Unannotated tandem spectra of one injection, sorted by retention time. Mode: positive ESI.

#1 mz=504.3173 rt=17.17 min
TALL [above 33% of base peak] | 486.2899; 487.2892
MEDIUM [8-33%] | 363.2679
SHORT [below 8%] | 361.2599; 362.2883; 443.2216; 445.2375; 484.3058

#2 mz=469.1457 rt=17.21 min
TALL [above 33% of base peak] | 450.3660; 451.3976; 452.4265
MEDIUM [8-33%] | 184.0586; 193.0451; 283.8622; 375.1804; 381.2475; 409.3177; 410.3012; 426.3571; 447.7954
SHORT [below 8%] | 197.1190; 267.3329; 295.2662; 307.3539; 325.3310; 423.3014

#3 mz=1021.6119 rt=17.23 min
TALL [above 33% of base peak] | 520.3087
MEDIUM [8-33%] | 478.5279; 936.6027; 960.5018; 961.3464; 970.0348; 989.8386; 1003.1627; 1004.1622
SHORT [below 8%] | 543.2736; 890.6250; 892.2850; 900.8193; 923.7343; 980.2363; 985.1556; 992.2642; 1016.4735

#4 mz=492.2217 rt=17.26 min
TALL [above 33% of base peak] | 447.0573
MEDIUM [8-33%] | 403.6890; 464.2779; 473.7902; 474.4365
SHORT [below 8%] | 239.1999; 332.3315; 393.3937; 406.0862; 418.3390; 421.9843; 432.0936; 450.3447; 456.2991; 457.4772; 476.2912; 482.9253; 483.7339

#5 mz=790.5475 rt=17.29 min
TALL [above 33% of base peak] | 605.5597; 773.5936
SHORT [below 8%] | 485.2824; 547.4330; 591.4391; 624.0975; 636.3155; 685.6335; 705.7030; 730.5286; 772.6033

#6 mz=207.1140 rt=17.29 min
TALL [above 33% of base peak] | 129.0681; 207.1137
MEDIUM [8-33%] | 91.0531; 178.0751; 179.0829

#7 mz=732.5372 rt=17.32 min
TALL [above 33% of base peak] | 133.0841; 184.0706
MEDIUM [8-33%] | 117.0894; 177.1095
SHORT [below 8%] | 97.1001; 111.1155; 113.1311; 131.0685; 135.0788; 135.0993; 169.1929; 175.0939; 191.1403; 221.1349; 257.2438

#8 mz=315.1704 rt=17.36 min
TALL [above 33% of base peak] | 117.0313
MEDIUM [8-33%] | 193.0432; 195.0555; 297.1115
SHORT [below 8%] | 121.0141

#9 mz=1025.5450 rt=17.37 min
TALL [above 33% of base peak] | 481.2253; 524.2656; 903.4272
MEDIUM [8-33%] | 274.9533; 292.9638; 317.9960; 330.9784; 361.2687; 463.2056; 561.1758; 586.2124; 604.2185; 617.2048; 921.4374
SHORT [below 8%] | 348.9879; 485.1974; 523.2542; 635.2159

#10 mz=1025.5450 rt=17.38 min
TALL [above 33% of base peak] | 524.3040; 903.3525; 964.5059
SHORT [below 8%] | 463.3638; 481.3683; 502.3920; 522.7570; 546.2682; 547.2482; 548.3540; 586.2811; 599.5914; 660.2336; 872.2915; 965.4479; 982.6193; 1006.7274; 1007.5302

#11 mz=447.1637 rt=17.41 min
TALL [above 33% of base peak] | 335.0816; 391.0721
MEDIUM [8-33%] | 259.0197; 271.2155; 279.0716
SHORT [below 8%] | 158.9863; 215.0703; 222.9867; 241.1559; 391.6801

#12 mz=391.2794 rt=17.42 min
TALL [above 33% of base peak] | 149.0212; 161.0338; 223.0484; 335.0397
MEDIUM [8-33%] | 133.0840; 179.0441; 279.1102
SHORT [below 8%] | 112.9980; 165.0287; 167.0311; 175.0121; 177.0281; 195.1198; 240.9986; 241.0588; 259.0085; 297.1214

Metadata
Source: Homo sapiens
Acquired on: LTQ Orbitrap Velos
Study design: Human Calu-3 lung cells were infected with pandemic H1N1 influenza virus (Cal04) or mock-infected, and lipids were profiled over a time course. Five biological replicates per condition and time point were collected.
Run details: method: lipidomics LC-MS/MS, positive mode, C18 column, LTQ Orbitrap Velos; strain: Calu-3; material: cultured lung cells, lipid extract; time: 7 h; treatment: pandemic H1N1 influenza virus (Cal04); extract: MPLEx chloroform/methanol, organic phase (lipids)
Project: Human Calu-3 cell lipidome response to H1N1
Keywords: omics, lipidomics, H7N9
